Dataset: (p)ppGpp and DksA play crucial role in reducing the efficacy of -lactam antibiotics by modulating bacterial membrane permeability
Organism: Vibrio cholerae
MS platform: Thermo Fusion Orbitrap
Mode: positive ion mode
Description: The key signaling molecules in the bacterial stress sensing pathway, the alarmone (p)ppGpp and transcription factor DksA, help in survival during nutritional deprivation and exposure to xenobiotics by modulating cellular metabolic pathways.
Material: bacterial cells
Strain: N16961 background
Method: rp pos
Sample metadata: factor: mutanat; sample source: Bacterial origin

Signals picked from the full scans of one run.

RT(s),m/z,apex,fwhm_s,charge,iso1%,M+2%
8,100.0758,5.2e3,27,-,-,-
8,129.0659,4.7e3,21,-,-,-
8,359.2106,3.4e3,11,-,-,-
8,118.9791,3.3e3,18,-,-,-
10,229.1799,4.7e3,9,-,-,-
10,100.0394,3.2e3,25,-,-,-
13,450.1136,3.2e3,16,-,-,-
15,141.0909,1.0e4,9,-,-,-
15,464.1306,4.7e3,28,-,-,-
15,131.9505,4.0e3,18,-,-,-
15,250.1884,3.5e3,11,-,-,-
15,161.1325,3.1e3,21,-,-,-
15,267.2684,2.9e3,14,-,-,-
15,334.3035,2.7e3,11,-,-,-
17,181.0711,3.7e3,16,-,-,-
17,241.9541,2.6e3,11,-,-,-
19,185.1536,1.5e4,18,-,-,-
19,97.0077,4.9e3,12,-,-,-
19,129.0546,4.5e3,18,-,-,-
19,144.1101,3.6e3,18,-,-,-
19,161.1173,3.2e3,14,-,-,-
19,155.0295,2.9e3,12,-,-,-
20,257.2113,4.3e3,14,-,-,-
20,252.1887,3.9e3,14,-,-,-
20,139.0391,3.2e3,14,-,-,-
22,374.1030,6.9e3,25,-,-,-
22,229.1435,4.4e3,9,-,-,-
22,146.9376,3.4e3,21,-,-,-
22,218.1833,2.9e3,12,-,-,-
22,362.1386,2.2e3,16,-,-,-
24,81.0449,4.2e3,9,-,-,-
24,405.1246,3.6e3,21,-,-,-
24,251.2370,3.6e3,11,-,-,-
24,163.9403,3.2e3,18,-,-,-
26,183.1016,8.9e3,16,-,-,-
26,141.0911,8.8e3,11,-,-,-
26,242.2196,3.5e3,18,-,-,-
27,206.0668,3.4e3,18,-,-,-
29,120.9808,3.6e4,18,-,-,-
29,286.2823,3.3e3,16,-,-,-
31,302.1721,9.2e3,5,-,-,-
33,162.9914,3.8e4,5,-,-,-
33,125.9864,3.4e4,5,-,-,-
36,301.1410,3.6e4,7,-,-,-
36,441.2976,3.1e4,7,-,-,-
36,185.1148,2.9e4,9,-,-,-
36,225.1824,2.1e4,7,-,-,-
38,313.2139,4.2e4,5,-,-,-
38,299.1983,2.8e4,7,-,-,-
42,195.0029,3.7e4,7,-,-,-
43,269.0397,3.5e4,7,-,-,-
43,284.0530,3.3e4,7,-,-,-
43,302.0636,3.0e4,7,-,-,-
43,243.0264,1.9e4,5,-,-,-
45,246.1813,1.8e4,7,-,-,-
45,113.0234,1.6e4,7,-,-,-
45,127.0748,1.1e4,9,-,-,-
45,710.1366,1.0e4,7,-,-,-
45,146.0812,7.9e3,11,-,-,-
45,114.0551,7.7e3,113,-,-,-
47,244.0792,3.8e4,7,-,-,-
47,222.0973,3.5e4,7,-,-,-
47,115.0369,3.2e4,9,-,-,-
47,207.0975,2.1e4,7,-,-,-
47,485.0644,1.5e4,9,-,-,-
47,706.0659,1.2e4,7,-,-,-
47,93.0548,7.9e3,14,-,-,-
47,115.0391,6.8e3,46,-,-,-
47,132.1496,4.0e3,16,-,-,-
49,689.1219,4.1e4,5,-,-,-
49,829.2821,4.1e4,5,1,28,-
49,667.2294,4.0e4,7,-,-,-
49,688.1576,3.5e4,5,-,-,-
49,127.0391,3.4e4,7,-,-,-
49,261.0370,3.3e4,11,-,-,-
49,345.0646,3.1e4,7,-,-,-
49,649.2187,3.0e4,5,-,-,-
49,429.0898,2.6e4,12,-,-,-
49,306.1297,2.6e4,7,-,-,-
49,527.1585,2.5e4,7,-,-,-
49,145.0496,2.4e4,9,-,-,-
49,97.0285,2.4e4,9,-,-,-
49,276.1191,2.4e4,5,-,-,-
49,173.0921,1.8e4,7,-,-,-
49,260.1969,1.5e4,5,-,-,-
49,85.0286,1.2e4,12,-,-,-
49,276.0827,1.1e4,7,-,-,-
49,191.1026,9.7e3,12,-,-,-
49,206.1024,5.5e3,11,-,-,-
50,336.1402,3.1e4,7,-,-,-
50,689.2112,2.7e4,9,1,26,-
50,427.0766,2.6e4,7,-,-,-
50,322.5959,1.9e4,11,-,-,-
50,291.1187,1.8e4,5,-,-,-
50,119.0168,1.6e4,9,-,-,-
50,367.0818,1.5e4,7,-,-,-
50,576.0740,8.2e3,7,-,-,-
50,100.0839,7.3e3,200,-,-,-
50,368.0232,7.2e3,9,-,-,-
50,123.0441,4.4e3,23,-,-,-
52,175.1330,5.2e3,18,-,-,-
54,334.9963,1.4e4,9,-,-,-
54,234.9536,9.3e3,11,-,-,-
54,604.0431,8.3e3,11,-,-,-
54,76.0395,6.6e3,23,-,-,-
54,239.2370,4.3e3,11,-,-,-
56,178.9927,4.0e4,11,-,-,-
56,172.9848,7.2e3,7,-,-,-
56,450.0189,6.0e3,12,-,-,-
56,477.1464,4.1e3,14,-,-,-
58,403.1277,2.5e4,34,-,-,-
58,293.0085,1.9e4,9,-,-,-
58,204.9924,1.3e4,9,-,-,-
58,203.0037,1.0e4,9,-,-,-
58,237.0793,1.0e4,43,-,-,-
58,298.9517,9.2e3,9,-,-,-
58,321.9619,7.9e3,7,-,-,-
58,181.9873,6.5e3,74,-,-,-
58,163.0182,6.5e3,161,-,-,-
58,291.0199,6.3e3,7,-,-,-
58,376.2596,6.1e3,71,-,-,-
58,193.1222,5.5e3,21,-,-,-
58,142.9481,5.4e3,14,-,-,-
58,288.2252,5.2e3,11,-,-,-
58,270.9528,4.7e3,9,-,-,-
58,153.0339,4.3e3,32,-,-,-
59,218.9813,3.6e4,11,-,-,-
59,167.0914,3.1e4,14,-,-,-
59,306.9973,2.0e4,9,-,-,-
59,246.1812,1.9e4,7,-,-,-
59,205.0473,1.1e4,11,-,-,-
59,233.9459,9.7e3,9,-,-,-
59,466.9839,7.4e3,11,-,-,-
59,195.1380,6.1e3,16,-,-,-
59,100.1122,3.9e3,14,-,-,-
59,177.9924,3.2e3,11,-,-,-
61,219.0976,3.4e4,9,-,-,-
61,291.1188,1.8e4,7,-,-,-
61,119.0852,1.2e4,27,-,-,-
61,159.0310,1.1e4,7,-,-,-
61,671.0613,1.0e4,7,-,-,-
61,369.0071,9.3e3,9,-,-,-
61,445.0023,7.9e3,11,-,-,-
61,299.0852,5.0e3,19,-,-,-
61,161.9813,4.7e3,11,-,-,-
61,177.1275,3.1e3,9,-,-,-
63,277.1031,4.1e4,25,1,13,-
63,179.0171,3.6e4,9,-,-,-
63,484.2016,2.5e4,7,-,-,-
63,162.9737,2.5e4,9,-,-,-
63,246.1271,2.3e4,14,-,-,-
63,80.0208,1.6e4,9,-,-,-
63,240.9876,1.3e4,7,-,-,-
63,194.9903,7.9e3,7,-,-,-
63,178.9460,7.9e3,9,-,-,-
63,165.0067,6.8e3,7,-,-,-
63,130.6022,4.9e3,11,-,-,-
63,449.1220,3.1e3,7,-,-,-
65,260.1969,1.3e4,11,-,-,-
65,180.9842,1.2e4,9,-,-,-
65,233.1570,1.2e4,11,-,-,-
65,432.1590,8.1e3,11,-,-,-
65,317.2122,7.1e3,7,-,-,-
65,327.0680,5.4e3,12,-,-,-
65,113.0235,4.2e3,12,-,-,-
66,392.3372,2.3e4,9,1,27,-
66,484.1169,2.0e4,9,-,-,-
66,242.5620,1.8e4,7,-,-,-
66,378.3215,1.2e4,7,-,-,-
66,717.1154,7.6e3,14,-,-,-
66,468.0295,5.8e3,16,-,-,-
66,172.1414,4.7e3,14,-,-,-
68,189.1234,3.2e4,14,-,-,-
68,371.0364,1.9e4,23,-,-,-
68,696.1176,1.6e4,11,-,-,-
68,130.0864,1.1e4,19,-,-,-
68,274.1874,1.0e4,9,-,-,-
68,404.3007,7.9e3,7,-,-,-
68,371.0559,7.2e3,16,-,-,-
68,206.1023,5.1e3,80,-,-,-
68,118.0688,4.5e3,16,-,-,-
68,718.0996,4.1e3,12,-,-,-
68,197.1172,3.9e3,19,-,-,-
70,441.1110,3.8e4,18,-,-,-
70,499.1198,2.9e4,9,-,-,-
70,266.0748,2.8e4,14,-,-,-
70,148.0969,2.2e4,9,-,-,-
70,189.0870,1.9e4,12,-,-,-
70,153.0537,1.6e4,7,-,-,-
70,221.0591,1.1e4,16,-,-,-
70,130.9652,1.1e4,32,-,-,-
70,727.1234,9.7e3,23,-,-,-
70,245.0769,7.0e3,9,-,-,-
70,301.1508,5.6e3,23,-,-,-
70,90.9478,4.2e3,23,-,-,-
70,187.0965,4.2e3,44,-,-,-
70,181.0711,3.9e3,12,-,-,-
70,405.1246,3.4e3,12,-,-,-
72,190.0126,3.7e4,9,-,-,-
72,386.0472,3.6e4,12,-,-,-
